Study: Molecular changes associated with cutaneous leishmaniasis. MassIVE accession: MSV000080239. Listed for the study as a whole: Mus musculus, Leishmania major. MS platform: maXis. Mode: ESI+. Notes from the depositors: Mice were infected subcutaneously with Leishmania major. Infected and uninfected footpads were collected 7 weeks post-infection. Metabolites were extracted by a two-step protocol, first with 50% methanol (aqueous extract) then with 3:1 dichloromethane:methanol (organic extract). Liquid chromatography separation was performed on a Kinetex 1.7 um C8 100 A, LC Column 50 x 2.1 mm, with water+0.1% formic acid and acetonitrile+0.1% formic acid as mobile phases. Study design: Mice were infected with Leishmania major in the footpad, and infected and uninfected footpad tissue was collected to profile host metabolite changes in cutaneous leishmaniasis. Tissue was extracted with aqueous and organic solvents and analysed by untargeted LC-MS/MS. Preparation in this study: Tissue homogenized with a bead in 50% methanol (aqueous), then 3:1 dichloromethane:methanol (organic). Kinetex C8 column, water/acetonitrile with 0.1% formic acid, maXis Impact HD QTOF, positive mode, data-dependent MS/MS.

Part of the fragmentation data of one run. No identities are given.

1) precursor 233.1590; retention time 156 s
strong, 20-100%: 79.024,95.019,97.032,117.075,121.033,131.089,148.987,150.970,173.134,191.143,233.160
weak, 0-20%: 75.031,77.007,81.000,91.952,99.026,107.086,108.956,111.970,113.028,119.072,128.951,129.080,136.965,142.945,144.985,147.106,166.952,174.980,175.021,181.085,185.019,187.141,189.150,207.982,215.151

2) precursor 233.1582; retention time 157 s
strong, 20-100%: 79.024,93.038,97.034,167.973,209.159,233.161
weak, 0-20%: 77.008,81.072,93.073,95.051,97.961,105.071,106.965,107.059,108.959,109.071,115.047,117.077,118.067,121.037,131.093,134.062,139.073,150.983,157.965,162.992,168.983,173.142,184.084,187.883,191.148,202.161,203.077,205.066,210.143,216.931

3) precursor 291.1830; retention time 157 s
strong, 20-100%: 121.031,149.026,179.057
weak, 0-20%: 84.059,85.108,88.074,95.085,96.069,106.065,111.047,117.055,118.082,144.963,148.992,150.028,159.133,161.083,162.126,167.032,173.142,177.146,180.964,184.996,188.920,191.145,202.934,203.169,206.937,208.934,208.968,212.945,213.008,218.088,231.106,260.951,274.214

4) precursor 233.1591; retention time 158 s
strong, 20-100%: 79.023,233.159
weak, 0-20%: 77.009,79.058,81.003,83.055,88.080,90.954,91.056,93.070,95.018,97.035,98.099,106.971,108.959,109.098,113.025,116.973,117.077,121.032,126.924,131.977,135.084,136.115,140.012,145.992,146.984,148.962,163.111,163.138,169.071,170.074,173.143,177.092,183.052,209.160

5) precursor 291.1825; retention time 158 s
strong, 20-100%: 121.033,149.025
weak, 0-20%: 79.054,81.021,81.073,91.056,93.074,95.086,106.067,108.075,110.038,119.060,122.036,131.012,146.921,149.058,151.027,157.005,163.032,163.136,173.071,175.006,179.057,188.925,197.096,203.941,206.937,208.000,211.950,213.956,225.109,226.949,244.959,247.159,248.961,263.022

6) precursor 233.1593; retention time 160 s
strong, 20-100%: 79.023,95.018,233.159
weak, 0-20%: 75.029,77.008,77.044,80.025,81.020,81.076,84.056,95.089,96.019,98.099,103.057,109.066,111.122,117.965,121.031,137.065,140.956,143.978,144.939,145.081,150.967,151.016,164.144,166.977,169.090,173.138,173.990,175.136,184.961,191.109,205.923,209.161,218.135

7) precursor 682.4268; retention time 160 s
strong, 20-100%: 86.099,125.002,184.076
weak, 0-20%: 81.036,81.072,85.032,87.102,95.087,98.987,104.109,143.011,185.081,341.306,679.461,682.431

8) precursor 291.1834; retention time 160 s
strong, 20-100%: 121.032,149.025,188.929
weak, 0-20%: 81.074,83.050,93.080,105.039,109.079,111.046,117.052,119.054,119.066,122.033,122.928,130.082,135.048,138.000,147.121,160.021,169.020,179.054,185.000,188.123,205.937,206.935,206.978,208.985,216.076,231.972,235.126,248.954,249.142,250.965,251.116,269.040,289.306

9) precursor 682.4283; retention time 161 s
strong, 20-100%: 86.099,184.075
weak, 0-20%: 81.036,98.987,104.108,125.002,143.010,185.079,186.079,341.305,463.341,679.461,680.445,682.433

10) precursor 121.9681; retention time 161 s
strong, 20-100%: 80.933,96.045,121.968
weak, 0-20%: 80.053,90.952,91.056,98.947,106.068,107.966,108.958,113.029,116.957,117.961

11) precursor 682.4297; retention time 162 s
strong, 20-100%: 86.099,125.002,184.075
weak, 0-20%: 81.037,81.073,87.101,143.013,185.079,341.311,463.338,646.403,682.425

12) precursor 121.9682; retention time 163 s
strong, 20-100%: 80.052,96.048,98.954,121.969
weak, 0-20%: 78.034,80.926,82.933,90.948,93.072,96.942,98.008,105.071,108.960,111.939,113.968,117.959

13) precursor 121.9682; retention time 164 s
strong, 20-100%: 80.052,80.935,98.950,121.969
weak, 0-20%: 78.987,90.951,93.060,94.066,99.951,105.956,106.029,108.964,116.947,117.967

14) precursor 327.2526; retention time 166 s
strong, 20-100%: 98.988,327.253
weak, 0-20%: 81.035,81.078,86.102,91.060,93.072,102.091,104.062,105.074,122.086,125.003,125.059,133.067,158.098,169.160,172.956,175.152,190.963,196.047,198.005,202.969,208.115,209.121,216.975,228.987,230.939,231.187,232.962,235.107,256.963,267.970,268.262,271.225,282.283,312.324

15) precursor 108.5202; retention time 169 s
strong, 20-100%: 96.012
weak, 0-20%: 80.936,87.003,95.066,97.013,105.019

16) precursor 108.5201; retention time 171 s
strong, 20-100%: 87.008,95.011,96.013
weak, 0-20%: 80.061,84.005,86.010,90.948,97.876,100.945,101.008,102.956,105.019

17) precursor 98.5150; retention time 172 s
strong, 20-100%: 87.008,90.948,96.012,96.103,97.013
weak, 0-20%: 78.002,84.003,93.011,95.970,96.128

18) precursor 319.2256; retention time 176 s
strong, 20-100%: 81.072,95.062,95.086,96.069,109.078,157.020,170.917,190.965,319.226
weak, 0-20%: 80.059,82.058,100.078,105.073,106.068,116.945,118.074,120.084,122.089,124.070,127.071,133.076,147.054,168.997,178.983,184.082,188.928,190.162,205.940,216.972,218.191,235.905,242.006,272.993,305.099,317.211,317.249

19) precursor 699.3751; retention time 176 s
strong, 20-100%: 86.100,125.001,184.076,439.342
weak, 0-20%: 79.056,81.035,81.073,83.090,85.103,87.100,89.064,93.072,94.073,95.052,95.088,98.986,99.047,105.070,107.090,109.106,116.998,119.088,173.086,180.806,185.078,186.081,190.964,194.051,216.070,267.273,341.308,395.319,440.344,478.356,489.250,509.351

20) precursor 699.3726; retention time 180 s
strong, 20-100%: 86.100,184.075,439.346
weak, 0-20%: 79.058,81.036,81.073,83.089,85.103,93.074,95.051,95.087,97.100,98.987,99.046,105.072,109.103,125.002,176.077,185.077,190.964,267.268,341.304,425.318,440.345,441.346

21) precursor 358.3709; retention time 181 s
strong, 20-100%: 358.369
weak, 0-20%: 79.057,81.071,83.050,85.103,86.100,88.078,97.103,106.086,109.104,125.061,133.022,145.053,154.954,163.020,164.987,171.016,190.962,201.054,202.999,206.938,207.021,233.080,237.044,244.957,249.032,250.899,258.017,265.220,274.015,281.198,338.010,340.361,341.355,356.240,356.318

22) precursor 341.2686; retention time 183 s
strong, 20-100%: 341.268
weak, 0-20%: 79.056,81.072,86.063,86.099,95.049,95.089,97.060,98.986,99.088,105.074,109.104,112.030,115.057,118.070,130.046,136.993,137.132,140.120,147.084,148.991,149.945,165.070,184.072,191.063,205.943,206.936,216.980,225.050,232.956,248.892,269.033,283.222,297.261,306.051,331.148

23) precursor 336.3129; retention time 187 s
strong, 20-100%: 80.059,81.072,82.053,83.054,85.033,87.961,88.025,95.058,96.070,105.073,106.070,109.085,121.101,125.005,125.062,152.972,153.098,172.956,178.158,183.052,184.079,199.914,224.122,225.041,235.177,240.068,242.065,243.929,267.971,270.104,321.181,323.019,327.221,333.261,334.224,336.310

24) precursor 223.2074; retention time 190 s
strong, 20-100%: 83.052,125.099,223.207
weak, 0-20%: 81.037,83.086,91.055,93.074,95.016,95.090,96.974,97.070,100.898,103.062,105.074,107.054,108.091,111.083,112.904,114.949,116.972,120.966,123.081,132.963,133.095,135.082,144.982,146.996,148.978,150.991,153.128,159.933,162.967,165.986,167.043,177.046,219.947

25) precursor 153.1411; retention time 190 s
strong, 20-100%: 153.142
weak, 0-20%: 90.952,96.083,97.024,111.094,112.928,116.972,117.074,146.965

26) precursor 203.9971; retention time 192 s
strong, 20-100%: 121.969,158.969
weak, 0-20%: 78.953,79.057,83.014,88.037,89.036,89.952,90.949,91.057,96.966,109.079,110.968,119.969,120.970,122.971,123.963,133.958,133.975,134.016,135.122,163.971,169.016,172.982,174.970,174.989,176.975,177.973

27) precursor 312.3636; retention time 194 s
strong, 20-100%: 312.366
weak, 0-20%: 79.056,81.037,81.073,85.030,90.943,95.036,95.049,97.074,109.067,113.057,114.975,123.092,133.097,135.044,141.135,144.016,155.083,161.099,163.096,164.981,171.113,175.006,175.037,192.968,199.937,203.014,204.936,210.096,214.941,225.229,237.182,269.185,269.310,273.231,289.283

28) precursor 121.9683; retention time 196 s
strong, 20-100%: 80.050,80.936,121.967
weak, 0-20%: 75.088,80.998,89.997,90.950,98.952,105.047,107.075,108.950,117.961

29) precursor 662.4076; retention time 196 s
strong, 20-100%: 86.099,184.075
weak, 0-20%: 81.073,107.089,111.048,125.001,143.012,185.077,341.309,662.400

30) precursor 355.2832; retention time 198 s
strong, 20-100%: 355.283
weak, 0-20%: 81.048,91.055,93.073,94.077,95.089,100.031,104.115,107.073,108.046,110.066,114.973,119.090,121.092,139.075,148.087,153.096,156.177,157.999,174.933,175.147,182.028,190.967,192.946,199.068,203.164,208.947,228.982,263.213,287.203,310.299,333.097,336.293,337.293,338.236,353.233

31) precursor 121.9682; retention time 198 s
strong, 20-100%: 80.933,96.049,98.951,117.967,121.968
weak, 0-20%: 80.050,81.053,97.011,105.072,107.080,108.959,116.956,118.971

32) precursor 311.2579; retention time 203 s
strong, 20-100%: 79.057,91.057,93.072,97.068,135.045,149.020,161.099,311.258
weak, 0-20%: 76.041,81.068,95.090,99.044,118.083,125.064,135.087,136.975,147.119,166.964,174.006,175.080,175.925,177.129,188.909,190.967,196.133,197.050,207.061,209.874,210.025,216.087,252.959,258.004,276.188,276.937,295.191,309.682

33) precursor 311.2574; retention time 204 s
strong, 20-100%: 311.256
weak, 0-20%: 79.056,81.037,81.072,91.059,95.083,96.084,101.027,102.091,110.085,111.095,111.875,119.004,121.069,135.050,135.079,146.078,148.090,156.076,161.101,171.099,185.034,204.089,209.122,212.157,224.108,227.063,227.982,230.946,242.195,243.942,257.011,292.281,293.129,296.330,309.325

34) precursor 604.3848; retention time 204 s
strong, 20-100%: 121.067,163.078,177.130,184.076
weak, 0-20%: 81.073,86.061,86.099,87.048,93.072,95.052,95.090,98.987,122.068,125.002,143.012,161.064,161.099,164.080,178.133,185.076,207.107,217.121,219.142,220.144,263.166,264.171

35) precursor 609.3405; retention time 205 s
strong, 20-100%: 86.100,125.001,184.075,609.340
weak, 0-20%: 81.072,83.052,83.087,85.031,86.035,87.043,87.102,88.041,91.058,95.090,98.989,122.073,126.060,143.012,155.013,159.065,164.079,177.129,178.131,185.076,267.269,341.301,354.302,425.330,426.329,465.361,467.377,607.328

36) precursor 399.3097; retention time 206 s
strong, 20-100%: 399.309
weak, 0-20%: 81.072,85.064,85.105,91.057,94.071,111.046,116.986,119.088,146.965,159.117,162.003,162.975,163.076,163.146,163.969,164.986,185.048,190.961,190.999,191.026,201.102,228.153,240.963,240.987,255.122,303.174,305.242,311.298,312.301,316.969,331.144,345.273,383.289,397.185,397.302

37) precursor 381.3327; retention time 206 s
strong, 20-100%: 113.019,129.050,131.028,145.044,381.334
weak, 0-20%: 77.009,83.053,85.028,86.097,93.073,95.016,95.090,105.049,107.976,114.030,116.995,119.031,146.049,153.018,159.988,164.017,164.968,167.065,170.031,174.125,175.000,178.986,181.084,184.934,190.958,226.144,253.111,327.083,332.317,346.388,363.324

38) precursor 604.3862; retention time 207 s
strong, 20-100%: 86.100,121.067,125.001,163.077,177.130,184.075,219.139,263.168
weak, 0-20%: 81.037,81.073,85.033,85.104,87.047,91.058,95.088,97.067,98.985,109.032,109.104,110.105,116.997,126.006,155.012,161.098,173.094,173.118,178.133,189.101,207.106,217.124,233.116,264.175,341.311,465.354,467.379,604.390

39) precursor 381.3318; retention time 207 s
strong, 20-100%: 113.019,129.050,130.051,145.045,381.329
weak, 0-20%: 77.008,77.043,77.065,81.077,85.072,93.069,95.016,95.090,96.018,100.080,106.072,111.041,118.037,131.033,131.049,133.089,138.058,146.995,149.100,150.011,152.063,153.016,165.083,175.923,184.076,190.965,205.912,223.016,363.311,364.321,365.302

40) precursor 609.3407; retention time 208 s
strong, 20-100%: 86.099,125.002,184.076,609.341
weak, 0-20%: 81.035,81.071,85.031,85.105,87.102,88.042,91.057,95.089,99.047,104.110,107.091,124.081,143.013,177.132,179.139,185.080,203.186,341.309,425.332,426.331,467.363,591.436,606.429,607.327
